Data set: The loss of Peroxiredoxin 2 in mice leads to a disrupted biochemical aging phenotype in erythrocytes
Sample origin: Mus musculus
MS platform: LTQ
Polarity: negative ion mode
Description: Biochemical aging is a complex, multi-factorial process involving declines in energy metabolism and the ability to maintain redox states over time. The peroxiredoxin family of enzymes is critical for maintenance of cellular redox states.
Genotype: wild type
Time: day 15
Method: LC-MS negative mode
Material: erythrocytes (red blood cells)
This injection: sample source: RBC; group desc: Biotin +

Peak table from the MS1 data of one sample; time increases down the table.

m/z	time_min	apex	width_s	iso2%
377.2	5.69	4.4e3	2	-
489.9	5.69	3.9e3	2	-
702.0	5.69	2.8e3	4	-
739.5	5.70	1.5e4	9	-
131.2	5.70	1.2e4	10	-
475.6	5.70	1.1e4	2	-
125.1	5.70	1.0e4	3	-
527.3	5.70	1.0e4	4	-
526.5	5.70	8.4e3	4	-
494.3	5.70	7.4e3	2	-
708.4	5.70	6.6e3	6	-
871.8	5.70	5.1e3	3	-
234.3	5.70	4.9e3	3	-
522.7	5.70	4.7e3	6	-
597.7	5.70	2.9e3	4	-
341.4	5.71	9.6e3	6	-
327.3	5.71	9.4e3	22	-
495.6	5.71	8.8e3	3	-
666.7	5.71	7.5e3	2	-
482.9	5.71	6.6e3	3	-
818.6	5.71	5.7e3	6	-
722.7	5.71	5.6e3	3	-
721.9	5.71	5.5e3	12	-
451.4	5.71	5.4e3	4	-
507.7	5.71	4.2e3	3	-
303.4	5.71	1.4e4	14	-
354.6	5.71	9.3e3	4	-
231.2	5.71	8.7e3	13	-
315.3	5.71	8.4e3	8	-
471.4	5.71	8.2e3	3	-
116.2	5.71	7.0e3	11	-
263.2	5.71	6.6e3	17	-
272.3	5.71	4.3e3	12	-
524.8	5.71	3.7e3	3	-
750.7	5.71	3.6e3	4	-
810.1	5.72	1.5e4	8	-
373.5	5.72	8.9e3	5	-
483.3	5.72	6.4e3	3	-
805.3	5.72	6.2e3	5	-
368.5	5.72	6.0e3	8	-
642.1	5.72	5.6e3	2	-
358.8	5.72	5.1e3	3	-
623.6	5.72	4.7e3	5	-
687.5	5.72	4.4e3	4	-
611.7	5.72	4.1e3	4	-
909.1	5.72	3.3e3	6	-
457.3	5.73	8.3e3	3	-
465.3	5.73	8.0e3	2	-
264.4	5.73	7.4e3	5	-
745.7	5.73	5.8e3	5	-
370.2	5.73	5.6e3	4	-
484.7	5.73	4.7e3	4	-
384.4	5.73	4.6e3	8	-
614.5	5.73	3.2e3	4	-
735.6	5.73	3.1e3	3	-
356.3	5.73	1.4e4	2	-
428.9	5.73	6.2e3	5	-
426.5	5.73	5.3e3	3	-
234.2	5.73	4.8e3	13	-
390.3	5.73	4.7e3	5	-
705.0	5.73	4.2e3	4	-
643.2	5.73	4.1e3	3	-
260.2	5.73	3.7e3	2	-
723.4	5.73	2.9e3	2	-
887.2	5.74	1.4e4	5	-
343.2	5.74	1.1e4	17	-
689.0	5.74	8.5e3	3	-
463.5	5.74	7.9e3	2	-
386.8	5.74	7.0e3	7	-
449.5	5.74	5.5e3	14	-
701.5	5.74	5.1e3	4	-
358.4	5.74	5.1e3	4	-
678.4	5.74	4.8e3	3	-
596.3	5.74	4.7e3	6	-
607.4	5.74	2.9e3	3	-
400.4	5.75	1.2e4	7	-
805.8	5.75	9.7e3	7	-
418.5	5.75	9.3e3	6	-
709.8	5.75	6.6e3	5	-
430.8	5.75	6.4e3	4	-
276.2	5.75	6.0e3	4	-
385.3	5.75	5.6e3	3	-
387.4	5.75	4.9e3	2	-
688.4	5.75	4.6e3	4	-
440.4	5.75	4.3e3	6	-
469.4	5.75	4.2e3	3	-
450.5	5.75	4.1e3	2	-
705.7	5.75	3.5e3	3	-
859.2	5.75	1.5e4	10	-
743.6	5.75	8.8e3	6	-
393.2	5.75	8.6e3	4	-
565.6	5.75	7.8e3	16	-
203.0	5.75	6.1e3	3	-
192.2	5.75	5.8e3	10	-
567.6	5.75	4.8e3	7	-
388.4	5.75	3.5e3	4	-
872.4	5.76	1.2e4	3	-
511.7	5.76	1.1e4	3	-
633.6	5.76	1.0e4	2	-
819.6	5.76	1.0e4	6	-
436.4	5.76	9.4e3	2	-
709.3	5.76	8.1e3	4	-
439.4	5.76	7.9e3	5	-
495.2	5.76	5.8e3	5	-
682.5	5.76	4.2e3	3	-
651.8	5.76	3.0e3	3	-
838.4	5.77	1.5e4	8	-
806.7	5.77	1.3e4	5	-
593.9	5.77	1.2e4	2	-
595.2	5.77	9.9e3	9	-
177.1	5.77	9.2e3	3	-
507.5	5.77	8.8e3	3	-
863.0	5.77	8.4e3	5	-
375.4	5.77	6.2e3	12	-
535.1	5.77	5.9e3	3	-
235.2	5.77	5.8e3	10	-
708.7	5.77	5.8e3	4	-
427.2	5.77	5.8e3	2	-
702.7	5.77	5.3e3	5	-
692.7	5.77	4.9e3	7	-
468.7	5.77	4.4e3	6	-
389.3	5.77	4.4e3	11	-
604.8	5.77	3.0e3	3	-
236.3	5.77	1.3e4	7	-
580.0	5.77	9.5e3	2	-
130.2	5.77	7.6e3	6	-
639.2	5.77	6.9e3	2	-
266.4	5.77	6.4e3	8	-
732.6	5.77	5.8e3	11	-
803.6	5.77	5.5e3	5	-
750.3	5.77	4.5e3	5	-
268.3	5.77	4.5e3	4	-
723.1	5.77	4.3e3	6	-
432.5	5.77	3.8e3	7	-
292.4	5.77	3.7e3	2	-
737.3	5.77	3.5e3	6	-
645.7	5.78	1.4e4	10	-
778.9	5.78	1.2e4	4	-
248.3	5.78	1.0e4	4	-
498.0	5.78	1.0e4	3	-
374.3	5.78	7.1e3	4	-
414.6	5.78	6.3e3	3	-
674.7	5.78	5.9e3	3	-
722.3	5.78	4.4e3	3	-
888.3	5.79	1.0e4	2	-
258.4	5.79	8.3e3	12	-
464.2	5.79	7.0e3	2	-
677.6	5.79	5.9e3	2	-
416.7	5.79	4.8e3	3	-
411.2	5.79	4.8e3	5	-
324.4	5.79	4.2e3	4	-
736.2	5.79	3.7e3	2	-
359.4	5.79	1.5e4	12	-
191.2	5.79	8.0e3	7	-
511.1	5.79	6.9e3	2	-
384.9	5.79	5.7e3	6	-
433.3	5.79	5.3e3	4	-
140.2	5.79	4.5e3	15	-
423.4	5.80	1.5e4	6	-
775.9	5.80	1.4e4	4	-
300.5	5.80	1.1e4	5	-
541.1	5.80	9.6e3	2	-
467.1	5.80	8.1e3	3	-
902.8	5.80	6.7e3	5	-
482.5	5.80	5.5e3	6	-
892.1	5.80	3.6e3	3	-
387.8	5.80	3.5e3	2	-
252.5	5.81	1.5e4	12	-
618.3	5.81	9.7e3	2	-
421.1	5.81	8.4e3	6	-
694.7	5.81	8.2e3	6	-
562.6	5.81	7.3e3	7	-
682.9	5.81	5.5e3	6	-
110.1	5.81	3.3e3	4	-
262.4	5.81	3.3e3	3	-
577.7	5.81	2.6e3	3	-
858.8	5.81	1.0e4	3	-
395.4	5.81	7.3e3	5	-
437.4	5.81	7.2e3	7	-
692.1	5.81	5.5e3	6	-
800.0	5.81	5.2e3	4	-
855.0	5.81	5.0e3	4	-
899.2	5.81	4.9e3	2	-
521.4	5.81	4.8e3	5	-
508.3	5.81	4.7e3	3	-
456.1	5.81	2.9e3	2	-
497.2	5.82	1.2e4	3	-
496.4	5.82	8.2e3	4	-
296.3	5.82	7.7e3	9	-
818.3	5.82	6.9e3	4	-
356.6	5.82	6.5e3	9	-
816.3	5.82	6.1e3	10	-
889.6	5.82	6.1e3	4	-
603.8	5.82	5.5e3	3	-
273.2	5.82	5.4e3	12	-
204.2	5.82	4.9e3	6	-
735.3	5.82	4.8e3	3	-
639.6	5.82	4.8e3	4	-
442.2	5.82	4.2e3	9	-
598.0	5.82	3.4e3	4	-
